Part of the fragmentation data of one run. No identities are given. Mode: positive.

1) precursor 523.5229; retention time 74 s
240.7924 2
268.1766 10
280.1323 100
281.1153 8
282.1430 4
283.1151 12
421.0535 19
461.8654 22

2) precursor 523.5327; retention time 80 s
225.8657 20
250.1452 14
282.1635 100
282.2857 19
299.1411 26
478.5734 3
504.3922 5

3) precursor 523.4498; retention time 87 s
234.9792 5
242.9277 41
282.0217 66
298.9778 100
300.2098 55
445.9590 40

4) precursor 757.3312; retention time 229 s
477.7521 53
525.3351 42
527.8444 27
540.7430 52
547.0410 35
673.5842 43
683.5454 29
693.2405 37
696.7086 29
701.7081 29
703.8969 70
710.9283 31
711.9907 64
713.9696 60
732.1157 100
738.3661 40
739.6786 53
747.0844 48

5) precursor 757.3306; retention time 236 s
270.2104 83
425.8652 19
426.8643 16
457.8335 15
480.7717 88
514.9897 14
544.9587 32
610.0225 58
623.1160 71
644.0223 14
658.7087 26
687.2116 49
692.6766 17
693.1473 100
697.0221 21
709.9584 20
711.8024 9
720.9883 10
721.2746 11
722.8662 40
737.3302 8
738.8967 19

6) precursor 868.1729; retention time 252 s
377.9946 3
414.1257 2
704.0375 2
704.3793 2
720.4839 3
721.3915 5
722.3581 6
723.4844 5
809.0286 3
830.7194 2
849.5257 2
850.4683 100
850.6563 15
851.4799 32
851.6668 5
852.3964 17
852.6285 4
866.4365 27
866.6293 4

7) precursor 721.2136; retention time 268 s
380.0114 5
381.2020 4
394.1178 4
396.1281 6
396.4334 4
412.0932 18
412.2388 5
413.1666 10
414.1232 28
415.1992 9
462.1787 4
574.2026 47
574.4762 13
575.2297 29
575.4159 5
576.2612 100
577.2740 22
577.3901 5
640.1790 5
661.5220 4
704.4115 67
705.3775 35

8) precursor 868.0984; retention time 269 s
412.1012 5
414.1294 3
720.3974 10
721.4024 11
722.4165 16
723.3795 7
724.3856 2
850.4879 20
850.6715 4
851.4624 10
852.4464 4
866.4891 100

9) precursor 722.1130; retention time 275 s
339.9905 2
398.0696 3
411.8029 2
412.1459 4
414.1521 53
415.1579 13
574.2791 10
576.2486 100
576.5011 8
577.2109 27
577.4338 11
578.3035 7
633.7773 3
662.4282 3
704.0244 2
704.4127 3
705.3268 3
720.4086 16

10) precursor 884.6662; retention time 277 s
368.1465 13
369.9471 14
378.1510 17
396.1097 70
397.1233 18
412.0996 28
416.2997 19
430.1666 15
484.1844 25
636.1155 16
704.4022 30
705.3271 40
722.3252 15
738.3289 38
739.3489 41
740.3776 33
850.4549 15
851.3625 15
866.4413 100
867.4471 81
868.3088 17
868.5712 14

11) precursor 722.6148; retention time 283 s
271.9280 11
297.2712 13
378.0740 47
378.2221 20
379.1468 26
398.0609 32
414.1592 30
415.0541 16
417.1157 16
557.1964 20
569.8033 19
576.2664 90
577.2576 100
578.2452 14
605.9929 29
663.4150 37
686.9598 19
704.4261 92
705.2128 40
705.4227 27
706.3903 18
707.1783 31

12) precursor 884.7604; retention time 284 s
414.0260 10
577.3831 6
602.3035 5
643.7292 6
644.2707 10
645.8337 5
672.5531 5
704.1755 9
705.3270 7
740.1508 6
740.3564 12
766.7716 5
790.0637 6
821.5825 6
851.3967 5
852.4064 8
853.4771 7
866.4449 100
866.6660 20
867.4344 43
867.5638 10
868.4963 14

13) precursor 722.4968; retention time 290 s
352.1176 50
395.7715 17
398.1204 30
414.0577 45
425.9911 20
440.8028 17
533.8969 60
558.9598 14
560.2309 73
561.3347 29
574.1466 20
576.1653 76
577.2255 32
596.9600 68
622.2713 16
661.2407 59
676.9330 32
685.2098 16
688.0697 14
704.3466 100
705.3202 22
706.3248 19

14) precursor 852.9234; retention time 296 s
380.2245 3
398.1737 27
399.2060 9
706.4906 100
706.7151 6
707.4160 71
708.4294 20
709.4854 3

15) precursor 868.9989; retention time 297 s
380.1132 5
381.1071 6
398.1663 71
399.1597 27
560.3715 3
706.4048 100
706.6710 3
707.3890 90
707.6405 12
708.3697 16
708.5447 7
709.4168 4
722.3809 84
723.3652 52
723.5304 8
724.3633 21
850.5115 7
852.2515 4

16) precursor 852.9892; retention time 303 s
380.1362 3
398.1385 33
399.1529 11
400.1649 4
706.3973 100
706.6650 7
707.4460 57
708.3634 14
708.5519 3
709.4316 6

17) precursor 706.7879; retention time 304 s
380.3070 4
381.1552 3
398.1144 37
399.1019 9
399.2570 2
560.2396 100
561.2887 38
562.2348 12

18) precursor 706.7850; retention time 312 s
380.1360 4
381.1040 3
398.1603 37
399.1237 8
560.2753 100
560.5807 6
561.2885 49
562.3210 9
704.3643 2

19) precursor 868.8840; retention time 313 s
398.1417 33
399.1165 27
561.3765 26
619.2718 9
706.4128 84
707.3795 93
707.5396 17
708.3958 33
721.3975 12
722.3687 100
723.3882 62
724.3685 9
724.5847 13
785.2753 9
819.3032 12
830.9005 17
832.9294 11
849.1495 12
849.3620 15
850.2792 9
851.3419 12
867.3286 14

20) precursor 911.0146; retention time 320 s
398.2256 43
399.0087 10
627.0244 8
686.9857 8
706.3423 13
706.5104 15
707.3282 18
748.3719 10
764.3794 100
764.5833 9
765.3813 40
765.5959 18
766.4740 19
780.2141 12
816.9010 11
834.5167 13
835.7725 8
850.4727 13
851.5859 12
852.5398 22
875.2092 8
893.1885 8

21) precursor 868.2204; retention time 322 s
706.3322 6
706.5868 2
707.3913 4
720.3413 3
721.3495 8
722.4203 9
848.4671 2
851.2863 4
866.5002 100

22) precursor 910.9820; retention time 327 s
367.1154 7
381.0896 10
398.1044 9
399.1031 8
689.3411 5
706.5187 16
707.3444 15
708.4562 7
748.4088 15
749.4605 31
764.4133 69
764.6391 11
765.4105 100
765.5479 16
766.3713 25
766.5437 13
767.4476 11
850.4508 24
851.4679 31
852.5416 7
886.3692 6
891.1315 7

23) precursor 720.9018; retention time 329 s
392.7405 17
410.1822 15
412.1739 36
436.4282 16
478.8029 15
559.3965 16
574.2308 31
574.9613 16
575.3522 53
577.3342 16
637.1785 36
672.3398 18
673.2915 30
675.2802 16
679.2720 21
690.4050 89
691.3465 50
700.4907 20
701.0947 33
702.4529 26
704.3571 100
705.3779 52

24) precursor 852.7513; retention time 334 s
308.6810 5
398.1100 30
399.0444 18
399.2151 4
401.0842 4
561.2560 7
596.0851 3
639.8738 4
679.1469 9
706.3611 98
707.4058 100
708.3939 18
709.3068 6
720.0215 4
731.2407 11
779.4290 3
789.0269 4
794.0730 4
819.3102 4
833.4957 5
834.0887 4
835.8342 6

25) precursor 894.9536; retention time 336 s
497.4909 29
646.7430 19
683.8662 17
713.1797 15
734.4279 20
748.3344 100
749.3475 50
749.7789 23
750.3693 41
750.6572 16
765.7410 17
780.1469 17
781.2097 14
787.5850 27
822.5848 18
834.5869 16
835.4146 18
839.7408 26
855.9285 13
867.9041 15
876.0532 21
886.0218 28

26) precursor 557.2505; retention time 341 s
469.8332 2
496.8091 6
512.8733 2
524.8672 90
525.8708 63
526.8788 20
528.8650 9
529.9269 5
538.8789 34
539.1882 2
539.8254 13
541.8838 100
542.8904 31
543.8973 10

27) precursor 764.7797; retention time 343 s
351.7523 20
366.0823 16
380.1125 17
399.2103 15
440.0273 22
440.2714 21
446.8601 18
526.2618 27
527.1451 21
585.9905 27
618.3358 100
619.3049 63
620.5189 16
688.3293 92
688.5132 41
689.3738 41
689.5526 29
689.9916 14
731.7178 18
732.9128 16
746.2107 21
752.8969 19

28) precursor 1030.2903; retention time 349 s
712.9036 7
965.8959 6
966.9443 7
996.0891 4
996.3845 2
997.1362 5
997.9999 100
998.2460 10
998.8953 51
999.1102 5
999.9027 14
1015.9478 4
1016.9854 3

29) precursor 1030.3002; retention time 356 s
712.9197 2
965.8507 7
966.9088 9
967.9708 5
996.0901 2
996.9920 3
997.9951 100
998.9352 65
999.9304 19
1015.9622 4
1016.9373 3

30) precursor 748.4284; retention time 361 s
308.9039 7
445.8970 9
467.0531 7
532.8340 7
610.1918 7
665.0433 13
683.8462 6
685.7428 8
688.4195 9
702.9916 7
712.2740 13
713.3035 13
715.7706 100
716.0754 8
716.8104 80
717.8227 51
721.7403 7
728.9246 11
730.3765 7
732.0533 7
733.8785 15
735.8239 25

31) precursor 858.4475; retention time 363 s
398.1204 89
399.3968 31
481.8656 48
568.8661 65
712.3348 73
728.1844 41
737.9905 63
774.8105 46
779.9612 29
781.0535 81
809.1158 36
810.1155 31
814.9603 63
821.0345 52
822.9294 32
823.7091 51
824.8040 42
825.6374 70
830.1995 33
839.0757 42
841.0705 100
856.5041 75

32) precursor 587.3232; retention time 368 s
260.8904 10
321.9923 11
393.0557 5
508.8639 76
509.8712 29
510.8542 74
511.8607 23
512.8141 6
524.9286 18
525.8759 7
526.9235 49
527.8575 16
536.8969 49
537.8249 15
540.9182 100
541.9303 36
542.8949 11
554.9122 36
555.8926 10
568.8857 39
569.9233 14
570.9336 6

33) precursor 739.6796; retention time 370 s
234.9591 14
253.0976 30
255.8346 14
271.1099 16
347.9593 12
395.2045 13
397.1189 14
432.0448 13
440.0087 13
513.0844 14
571.9592 21
579.0846 21
593.2391 24
613.1470 17
620.1469 13
632.1828 25
665.1158 17
666.1158 12
700.0840 13
703.0847 14
721.3654 100
722.2917 75

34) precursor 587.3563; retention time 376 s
260.8665 5
321.9904 5
486.0532 7
504.1472 5
508.7756 10
510.8681 10
511.8832 10
512.8865 21
513.0764 7
516.8344 5
526.9310 81
536.9530 8
540.8618 13
541.8935 11
553.0015 6
553.9492 7
554.9602 15
555.8429 6
556.8776 5
558.4298 6
568.9075 21
570.9301 100

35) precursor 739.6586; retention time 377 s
253.0047 59
271.0201 100
275.9912 41
291.8969 57
325.1155 27
352.8967 25
360.1780 25
394.7075 21
395.9495 62
414.0762 23
415.3036 17
431.1003 40
483.8666 37
487.1154 32
579.1745 27
627.8345 55
644.0537 73
661.1786 33
678.6475 33
702.7723 20
720.1473 50
721.4904 44

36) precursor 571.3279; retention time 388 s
510.8747 3
524.8823 15
525.9653 3
526.8843 3
527.8752 3
534.9066 14
535.9130 6
538.8961 77
539.9117 77
540.8970 33
541.9186 6
542.9287 17
543.8446 3
552.8978 100
553.8871 28
554.9030 11

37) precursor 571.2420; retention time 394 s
354.9451 6
361.9628 4
438.9783 4
483.7435 3
491.1443 5
492.0814 5
509.1447 100
510.1510 16
511.1640 4
526.9072 3
527.9838 3
534.8983 15
536.9906 3
538.8494 25
539.8352 17
540.8528 7
542.8636 4
552.8754 33
553.7693 6
553.9543 5
554.9230 4
555.8811 4

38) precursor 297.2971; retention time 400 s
105.1404 24
107.0954 16
109.0243 22
121.0298 49
124.9750 38
134.9876 16
138.9987 18
149.0663 25
152.9746 35
154.9799 71
166.9303 37
167.9256 19
173.0454 27
177.0398 51
181.0545 40
191.0270 66
208.9605 100
210.0833 29
219.0919 24
247.0412 28
265.0095 45
278.9893 22

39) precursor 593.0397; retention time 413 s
171.0218 92
187.1781 46
291.9589 60
296.9614 73
297.2470 56
332.7081 24
335.8033 37
348.9907 36
355.0220 43
393.1724 7
411.2157 100
449.1465 35
504.9280 45
532.3611 38
553.5853 24
556.2094 30
558.8341 13
559.8933 9
563.1171 27
573.2094 31
574.3033 23
575.2716 66

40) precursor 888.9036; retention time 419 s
319.9530 8
390.9947 6
405.9835 7
433.9578 29
534.0164 23
535.0565 18
551.1080 77
552.1079 37
565.1501 6
590.2838 7
703.9596 6
771.3357 6
789.4202 10
790.3599 7
800.3881 14
853.4712 22
854.2698 9
870.4476 100
871.4634 88
872.3154 36
872.5293 6
873.4772 7

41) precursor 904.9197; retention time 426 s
405.0163 3
405.9590 3
433.9543 10
547.2037 4
548.1053 10
549.1780 5
565.1473 49
566.1755 19
593.1367 3
755.4274 4
756.3083 7
773.3889 6
774.3420 4
775.4271 4
791.3820 5
868.4570 15
869.4536 35
870.5005 15
886.5125 100
887.4381 80
888.4540 25
889.3695 5

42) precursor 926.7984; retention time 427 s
650.1948 13
752.3682 7
767.3354 11
769.3748 14
795.3614 15
796.2695 10
796.4583 8
797.4166 7
812.4681 9
813.3675 100
814.3167 29
814.4827 8
815.3047 16
864.3438 9
881.3715 7
882.4755 42
883.4799 21
884.4754 14
907.3412 8
908.5704 49
909.4563 27
910.4368 12

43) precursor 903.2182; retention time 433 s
405.0461 7
405.9995 6
434.0049 16
547.1807 9
548.1216 26
549.1088 7
565.1473 81
566.1339 21
771.3317 9
772.3336 7
789.3715 19
790.2993 8
796.3600 14
797.3578 6
814.3988 8
866.5208 7
867.4424 21
868.4224 15
884.4957 100
885.4338 78
886.4471 42
887.4347 8

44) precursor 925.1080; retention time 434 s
592.8849 38
593.9230 17
602.1292 12
623.8628 9
648.3515 25
649.2256 11
749.2949 15
768.2756 21
811.4025 100
812.3519 37
813.3019 17
813.5441 23
847.3690 10
880.4373 62
881.4521 35
882.4605 17
896.4903 18
906.4556 68
907.4008 24
907.6102 21
908.4761 13
909.4237 15

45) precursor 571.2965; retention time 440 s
510.9033 31
511.9390 9
512.8986 4
538.8695 12
539.9357 7
540.8799 7
552.9521 2
555.9192 100
556.9135 31
557.8845 3

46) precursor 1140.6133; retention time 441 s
483.8887 2
495.7862 3
510.9161 4
538.9178 2
540.9007 3
555.9172 15
556.9514 3
570.9469 100
571.9037 29

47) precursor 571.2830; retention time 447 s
496.9006 3
510.8856 29
511.8947 10
512.8982 4
520.9160 5
521.8846 6
522.9249 5
523.9550 3
524.9185 17
525.9316 4
527.9456 4
538.9279 18
539.8953 9
540.8849 9
541.8969 2
552.9629 43
553.9323 24
554.9170 17
555.9141 100
556.8901 33
557.8777 7

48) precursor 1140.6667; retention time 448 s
483.8948 2
495.8956 3
510.9120 5
538.9503 4
553.8884 5
555.9240 14
568.9343 20
569.9254 7
570.9263 100

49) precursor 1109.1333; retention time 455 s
481.8344 2
510.8878 5
511.8118 2
536.7903 2
537.9874 2
538.8932 100
539.8794 21
570.9497 10
592.9999 4
854.0226 2
949.8969 2
976.9604 3
996.9594 2
1045.0537 3
1062.0780 3
1091.2491 3
1092.5886 4
1097.5789 2

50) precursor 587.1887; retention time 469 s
161.9594 14
244.9595 17
302.8599 24
330.8494 84
453.0220 16
498.8597 13
504.9194 11
511.9648 30
525.9485 40
526.9502 69
527.7703 39
531.2091 12
554.9125 100
555.8282 19
556.2618 25
560.8656 12
567.2640 11
569.7095 19
570.9255 67
571.2450 11
571.9360 11
572.8885 22

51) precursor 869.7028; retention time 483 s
596.0264 8
596.9266 25
597.9296 100
598.9428 21
837.0594 15
838.0525 7
839.0057 4

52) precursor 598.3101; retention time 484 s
292.9599 11
329.1156 8
371.8677 18
523.0532 9
523.8342 11
527.0849 10
528.7412 10
529.7754 16
539.9208 17
551.9091 42
554.8238 29
555.7051 16
555.9304 10
556.8192 13
566.9558 22
568.8975 100
569.9219 46
570.8635 40
580.0021 10
580.8306 36
581.9265 9
583.8344 21

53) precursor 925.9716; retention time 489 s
269.0364 2
295.0889 2
361.0803 4
435.0934 4
558.2404 3
575.2499 3
577.3206 3
653.3166 7
654.3433 5
773.4890 5
774.4748 3
830.5491 10
831.5178 6
832.5630 3
845.5593 3
847.5815 100
848.6156 43
849.6426 11
865.6298 43
866.5517 20
867.5641 6
923.6470 2

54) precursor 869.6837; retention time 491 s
427.9646 13
606.2504 20
723.4058 33
725.3035 15
733.3074 13
751.2079 14
769.3987 100
770.3602 36
771.4767 16
787.8535 13
794.3568 18
806.4545 12
822.9290 16
824.4658 78
825.4094 42
836.9592 15
840.4455 16
850.4393 65
851.0940 40
851.3801 38
852.1979 26
852.4971 25

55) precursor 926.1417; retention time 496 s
393.0850 8
575.1467 8
609.0380 15
659.1657 8
736.5546 9
754.3033 11
760.7721 9
765.8967 9
829.4797 8
831.2720 8
845.1125 8
845.3879 8
845.6559 11
846.4183 20
847.5914 100
848.6942 13
865.6369 25
880.4601 14
892.1183 13
893.1834 15
894.0913 12
907.0902 9

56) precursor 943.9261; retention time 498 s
405.0515 8
479.2720 6
677.7726 5
690.4280 5
767.4834 6
768.4131 6
785.5413 7
786.5785 12
846.2412 5
861.4302 6
862.3128 10
862.7059 10
863.5967 100
864.6135 59
892.2079 11
893.0073 5
910.1766 10
911.2809 12
912.5130 9
923.9320 5
924.6156 6
925.0904 9

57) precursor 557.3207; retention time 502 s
510.9517 4
512.9885 8
513.9648 2
524.9526 45
525.9187 38
526.9692 11
527.9683 2
538.9475 100
539.9111 34
540.9546 9

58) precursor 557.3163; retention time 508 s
289.0393 10
289.9887 3
512.9390 6
513.9092 4
524.9285 33
525.9456 30
526.9035 10
527.9222 3
538.9290 100
539.9082 33
540.9252 3

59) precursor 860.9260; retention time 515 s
405.0722 4
405.9991 5
423.0121 5
433.9817 11
435.0124 4
547.1931 3
548.1330 26
549.1248 8
565.1361 54
566.1610 18
567.1173 3
729.3536 4
730.3561 4
747.3506 14
748.4306 6
754.4119 4
772.3821 3
825.4752 16
826.4381 4
842.4436 100
843.3985 70
844.3871 21

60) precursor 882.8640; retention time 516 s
587.2147 5
588.1361 7
606.2346 19
607.2029 7
723.3058 11
724.3725 6
725.2946 12
726.2512 6
751.3823 13
752.4418 4
753.3242 5
769.3497 100
770.3721 42
771.3187 12
821.4574 6
838.4196 46
839.4454 25
840.3699 4
854.5295 4
864.4635 45
865.4728 22
866.4025 10

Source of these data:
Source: Fungi
Mass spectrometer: amaZon X
Preparation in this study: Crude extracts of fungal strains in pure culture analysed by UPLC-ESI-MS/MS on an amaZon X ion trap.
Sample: method: UPLC-ESI-MS/MS, amaZon X; material: crude extract of pure fungal culture; setting: root endosphere isolate
Data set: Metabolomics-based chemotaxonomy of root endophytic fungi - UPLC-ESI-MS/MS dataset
